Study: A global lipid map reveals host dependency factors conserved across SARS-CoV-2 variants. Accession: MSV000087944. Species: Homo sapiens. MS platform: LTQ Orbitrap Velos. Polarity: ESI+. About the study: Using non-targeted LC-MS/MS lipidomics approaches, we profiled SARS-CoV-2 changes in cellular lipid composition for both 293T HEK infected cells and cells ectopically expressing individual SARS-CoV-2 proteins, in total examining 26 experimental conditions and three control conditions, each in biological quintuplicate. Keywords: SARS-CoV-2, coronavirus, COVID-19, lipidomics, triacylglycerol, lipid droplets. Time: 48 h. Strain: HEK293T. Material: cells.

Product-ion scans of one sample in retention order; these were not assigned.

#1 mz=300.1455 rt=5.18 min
mz         int
90.0551    44
99.0921    7
240.2335   8
282.2426   22
300.1453   999

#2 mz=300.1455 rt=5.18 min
mz         int
72.0753    23
90.0398    300
136.0795   39
200.0877   33
207.1678   21
222.2094   22
225.2198   57
256.2478   31
268.2133   70
282.3259   999
283.2558   107

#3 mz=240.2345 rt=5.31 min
mz         int
67.0714    267
86.1223    411
114.0869   195
134.1010   154
152.0850   463
166.1144   496
178.1267   342
180.1187   973
181.1050   360
194.1882   544
206.1039   460
208.1971   401
222.1475   999
223.2415   264

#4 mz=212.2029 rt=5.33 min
mz         int
69.0847    300
82.0866    355
109.0557   482
126.1606   253
140.1150   861
141.1823   999
142.1338   132
152.0291   882
153.1898   788
154.1559   501
176.1777   166
180.1297   424

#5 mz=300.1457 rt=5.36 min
mz         int
95.9958    6
100.9420   6
128.8265   7
249.2523   6
300.1456   999

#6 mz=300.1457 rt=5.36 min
mz         int
70.0263    28
85.0707    91
137.1696   38
142.0104   21
167.1663   61
188.0423   37
200.0969   30
226.1629   88
239.2123   28
240.1469   139
246.7459   56
256.2809   75
264.0846   131
265.1804   153
268.2317   164
273.2639   156
281.3392   170
282.2969   623
283.2406   999

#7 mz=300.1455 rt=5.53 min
mz         int
102.9211   7
139.8804   6
149.1954   6
268.2664   8
300.1453   999

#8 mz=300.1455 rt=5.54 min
mz         int
73.0943    35
156.0901   27
171.0449   50
183.2080   79
199.0943   38
212.1718   88
222.1749   50
224.1081   148
225.2271   49
236.2474   33
237.2663   141
238.1902   999
239.2906   157
240.2861   536
241.1554   24
243.2712   108
264.3312   59
269.3286   70
282.2196   114
283.2018   318

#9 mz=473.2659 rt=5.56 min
mz         int
129.0379   34
135.0159   28
173.1067   80
214.2438   52
240.9536   175
265.2554   139
315.2903   41
333.2156   27
353.1926   50
357.1568   148
371.2401   32
379.3739   71
383.2252   76
385.2978   53
387.0172   97
391.3193   123
396.9253   50
404.6898   131
409.2637   57
413.3038   46
415.2167   257
416.1796   112
430.4157   21
442.9874   172
446.1636   117
455.3910   224
456.3583   999
464.3863   121

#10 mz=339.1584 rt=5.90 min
mz         int
132.9006   19
142.9389   903
274.9772   33
288.7865   23
339.1582   999

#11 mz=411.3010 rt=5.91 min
mz         int
117.1427   999
128.9941   33
165.0428   88
243.0878   97
265.1086   24
271.2671   272
277.2357   48
290.3421   35
295.0474   65
301.3325   34
305.3470   88
323.2544   58
327.3487   37
329.1384   176
335.3677   122
337.3346   103
339.2935   59
343.1579   92
349.4211   80
351.0079   114
353.2393   727
369.0440   282
373.1759   29
384.9500   96
390.9726   48
393.2520   371

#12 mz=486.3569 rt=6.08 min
mz         int
348.3645   22
360.3086   36
399.2831   432
468.6906   124
469.3918   999

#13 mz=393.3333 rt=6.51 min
mz         int
138.1679   214
150.1555   120
155.0556   999
164.9550   505
168.1596   86
172.1567   286
181.1105   144
211.1780   135
239.2732   240
253.2301   391
257.2661   116
267.1833   346
280.2262   138
281.2074   96
291.2534   265
303.2229   200
305.2850   161
307.7643   281
309.1626   178
315.3450   261
322.1974   114
332.2836   93
333.2312   379
334.1588   79
335.2661   273
357.2123   238
361.1525   175
384.3061   286

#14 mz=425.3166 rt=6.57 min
mz         int
117.1187   999
125.1393   52
134.1548   103
151.0971   67
197.2447   42
237.2922   66
251.1372   28
253.1389   48
263.1903   62
315.2372   104
322.3517   37
326.6880   63
328.6654   85
336.3821   51
340.9423   29
343.2063   225
345.2869   64
353.4198   78
357.1337   104
364.2635   29
367.3984   442
380.2118   239
383.2677   105
389.4146   196
390.1905   35
398.3697   48
407.3677   714
408.5038   180

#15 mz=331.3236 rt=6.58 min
mz         int
268.2646   93
269.2678   268
270.2706   999

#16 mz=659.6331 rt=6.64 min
mz         int
198.0782   210
222.0963   195
230.2797   98
265.0000   112
270.3087   105
326.2390   99
329.3630   116
331.3034   228
420.3618   163
436.7124   196
443.7786   100
459.4070   234
460.4284   89
471.2850   114
516.3733   101
547.5366   120
556.3779   135
575.1710   115
577.0275   384
578.1644   141
591.2582   87
599.2292   197
600.3627   288
601.2376   440
623.4330   125
632.4541   106
641.9085   193
642.5798   999

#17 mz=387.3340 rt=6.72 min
mz         int
111.9748   21
120.0516   32
143.0000   21
174.0943   50
226.2068   89
247.1396   25
268.2077   71
271.2518   34
284.2762   35
303.2586   31
304.9778   76
326.2185   55
327.2455   148
328.2700   118
329.3521   999
352.3085   27
369.2687   328
370.3481   26

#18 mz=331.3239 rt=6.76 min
mz         int
268.2644   111
269.2675   260
270.2706   999

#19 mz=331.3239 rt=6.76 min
mz         int
268.2730   208
269.2841   816
270.2712   999

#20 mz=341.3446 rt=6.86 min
mz         int
84.0625    999
85.0399    427
114.1451   216
115.0994   129
267.2836   164
271.2750   33
322.2552   180
323.3607   81

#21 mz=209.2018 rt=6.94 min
mz         int
68.9875    159
109.1243   83
139.1811   266
149.0807   181
151.1031   268
167.1483   74
191.1210   999

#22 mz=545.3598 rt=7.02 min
mz         int
263.3127   168
302.2783   185
336.2928   355
339.0894   169
344.9760   504
380.3447   173
401.0510   221
402.3952   206
430.0224   166
439.4117   243
445.5054   288
459.3612   248
460.3260   314
462.9983   296
465.3525   263
469.0692   144
474.0719   316
476.5480   166
481.4398   130
485.3926   600
486.4824   230
487.3451   633
503.1065   174
504.9283   193
509.4819   240
526.9472   999
527.6985   958
528.4815   918

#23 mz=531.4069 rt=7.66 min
mz         int
104.1072   45
184.0738   999
185.0773   380
186.0782   262

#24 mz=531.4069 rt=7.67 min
mz         int
184.0574   999
185.0708   327
186.0480   130
472.3518   25
511.6833   45
512.4327   729
513.4456   448

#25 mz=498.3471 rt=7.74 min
mz         int
104.1382   104
184.0945   299
185.1163   114
186.0744   66
478.4431   51
479.4676   376
480.4103   999
481.2998   31

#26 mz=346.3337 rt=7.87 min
mz         int
81.0992    125
93.1203    80
97.0316    130
99.1358    106
101.1379   48
107.1311   50
109.1376   73
110.1343   58
111.1199   102
114.1350   44
121.1307   174
123.1347   50
125.1142   27
129.1511   43
135.1656   217
139.1687   44
149.1743   156
150.1212   40
158.1763   118
163.2083   37
169.1850   35
252.3164   27
271.3128   130
272.3216   999
286.3335   51
327.7447   40
329.3656   30

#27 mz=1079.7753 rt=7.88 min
mz         int
104.1073   659
146.9823   34
492.3094   999
551.3832   472

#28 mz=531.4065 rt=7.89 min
mz         int
104.1073   425
105.1106   109
184.0740   999
185.0776   266
186.0784   46
347.3380   21
512.3938   105
513.3979   22
531.4080   65

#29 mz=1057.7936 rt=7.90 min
mz         int
104.1073   594
184.0740   839
258.1110   27
346.3342   21
511.3905   160
529.4011   999
530.4041   41

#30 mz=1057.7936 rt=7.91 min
mz         int
511.4632   126
528.6609   57
529.7137   999
543.4630   54
632.4587   202

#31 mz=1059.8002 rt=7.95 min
mz         int
104.1074   771
105.1104   130
184.0741   999
185.0777   198
186.0783   80
258.1108   31
346.3345   22
492.3091   53
511.3917   68
512.3933   102
513.3972   64
529.4010   460
530.4047   631
531.4074   428

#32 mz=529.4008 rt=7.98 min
mz         int
125.0439   21
184.0713   898
185.1535   67
512.4418   999
513.0826   41

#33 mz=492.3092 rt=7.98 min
mz         int
146.9824   213
176.9935   7
346.3346   117
368.3154   7
448.2820   23
492.3093   999

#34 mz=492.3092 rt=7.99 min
mz         int
137.0255   22
146.8542   913
157.1580   21
184.1143   34
240.0486   37
272.3169   51
276.8447   26
284.2915   24
295.7905   63
345.7066   51
346.3188   999
347.2822   53
348.6564   81
350.2991   32
351.2832   31
368.4067   356
405.3269   33
406.1905   21
410.1211   37
422.3008   31
431.2810   74
432.1855   39
435.6638   22
439.3853   30
448.3080   580
460.3345   20
474.2776   136
475.2779   28

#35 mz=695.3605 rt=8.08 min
mz         int
184.0623   999
197.0790   134
287.2777   183
295.1837   224
321.8107   299
453.4930   184
455.5373   171
468.3066   290
484.8448   226
506.3507   345
519.2643   298
531.3972   681
537.6622   174
547.3475   151
551.8569   271
579.5781   301
597.6931   216
606.4233   177
613.4169   790
621.4709   309
634.6329   417
635.4221   246
637.9053   332
659.7006   157
676.6191   230
677.4884   287
678.7379   780
680.3398   140

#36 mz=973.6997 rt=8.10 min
mz         int
346.3288   134
469.3318   160
487.3513   999
912.6006   46

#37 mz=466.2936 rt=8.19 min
mz         int
120.9345   40
194.9293   46
346.3071   584
368.3225   184
386.2916   33
448.2968   999
449.4072   87

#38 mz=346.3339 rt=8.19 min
mz         int
81.1085    203
93.0913    148
99.1246    109
107.1427   85
108.1394   70
110.1517   149
111.0245   216
118.0586   122
121.1178   325
122.0676   155
123.1149   255
135.1092   361
144.1566   69
147.1488   92
153.1410   117
163.1716   185
171.2202   93
173.2089   92
187.1338   94
191.1118   98
195.1264   85
223.1422   89
272.3106   999
286.2369   141
298.3370   859
310.3846   150
328.3489   856
329.1645   81

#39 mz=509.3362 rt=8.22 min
mz         int
447.4831   29
448.3705   938
465.4380   43
466.3957   999
491.3457   160

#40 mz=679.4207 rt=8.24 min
mz         int
265.2980   38
291.2561   64
301.2506   76
323.2740   33
335.2877   34
378.4336   25
379.3281   36
401.2965   257
573.6516   32
597.0414   44
617.4150   51
618.4097   26
621.2652   33
623.5648   26
636.6273   46
661.4772   908
662.5184   999

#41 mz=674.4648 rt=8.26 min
mz         int
489.4553   23
527.4986   112
531.5178   27
543.6723   25
545.2191   999
583.5330   193
588.9542   21
589.6572   25
599.3398   74
600.3885   93
601.2806   807
630.9982   21
639.4347   218
656.1058   37
656.7606   245
657.5363   285

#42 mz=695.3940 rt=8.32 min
mz         int
281.1906   90
293.2536   86
357.8783   110
381.2765   87
422.2700   109
429.2426   86
449.2505   100
489.7090   90
506.3832   217
507.1341   117
508.4723   111
531.5190   83
582.2708   136
584.8270   118
587.4409   107
594.4642   85
597.5480   134
603.3813   120
609.8127   124
613.4663   484
626.8748   87
632.4716   115
635.3736   526
638.6022   113
639.4175   999
650.1360   281
677.5384   178
678.5195   124

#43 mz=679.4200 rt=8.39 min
mz         int
203.0799   22
292.2399   30
318.3726   22
336.2722   22
401.3795   43
486.3723   34
618.5276   27
621.3292   28
660.7224   31
661.6143   254
662.5505   999

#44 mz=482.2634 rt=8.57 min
mz         int
104.1072   241
167.9802   416
184.0742   52
421.2101   999
439.2179   44
482.2616   716

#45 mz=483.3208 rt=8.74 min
mz         int
104.0249   90
105.0432   65
157.0545   58
171.0654   170
195.1137   40
221.1826   87
227.1003   999
241.2133   42
244.2579   59
249.1871   80
268.2617   35
283.3540   60
284.1816   54
336.3796   41
357.4222   67
364.8854   34
375.1020   52
401.2702   350
422.3062   76
423.3246   356
424.4228   50
425.2964   188
439.1819   51
441.0591   47
460.9001   40
465.1527   310
466.4029   788
472.2752   269

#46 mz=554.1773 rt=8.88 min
mz         int
209.0457   63
238.0240   49
265.2570   70
268.3030   270
280.3445   93
287.2945   92
312.3852   81
313.1953   61
315.2910   52
328.1741   48
339.4014   52
364.6843   68
396.3794   47
422.9875   71
469.2629   189
472.3377   47
491.4537   76
494.3256   260
497.1240   55
504.2724   52
507.5371   79
511.3631   296
512.5439   47
518.0731   62
535.6059   271
536.6203   345
537.3902   999
538.2704   54

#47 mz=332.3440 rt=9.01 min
mz         int
88.0677    92
89.0804    36
105.9798   30
135.1644   30
145.9996   37
188.1123   35
202.2541   27
227.2537   22
231.2221   26
240.2853   107
241.0351   23
244.2254   23
247.0134   25
269.1974   22
270.3037   37
289.9694   40
313.3842   999
315.3918   35

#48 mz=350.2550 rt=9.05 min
mz         int
115.0947   34
133.1050   62
135.0838   48
143.0891   71
144.1210   27
171.1205   999
218.1574   130
350.2570   228

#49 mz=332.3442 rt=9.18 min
mz         int
83.0016    30
87.9671    70
91.0410    45
147.1163   22
157.1938   44
179.0648   29
230.1173   23
240.3032   264
251.1496   44
254.0287   37
271.9186   130
273.0809   29
274.0746   25
275.2010   54
287.2303   30
290.2807   28
313.3694   999
314.3643   177
315.1660   31

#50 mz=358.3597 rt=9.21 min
mz         int
99.1076    75
106.0893   108
130.0630   49
164.0536   49
181.0713   77
226.1879   45
272.2605   41
275.9043   66
290.2601   61
299.0948   265
300.1705   38
323.1371   153
330.3305   48
338.4024   61
340.3985   999
341.3089   169

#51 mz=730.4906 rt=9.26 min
mz         int
379.3137   64
489.2032   61
527.3652   103
543.2747   38
544.1730   61
545.1675   380
546.1932   23
583.3714   456
599.2300   73
600.4023   270
601.3082   999
602.2328   37
639.4918   76
648.2384   20
656.4886   96
657.4261   66
695.6028   127
711.7222   21
712.7446   39
713.6670   119
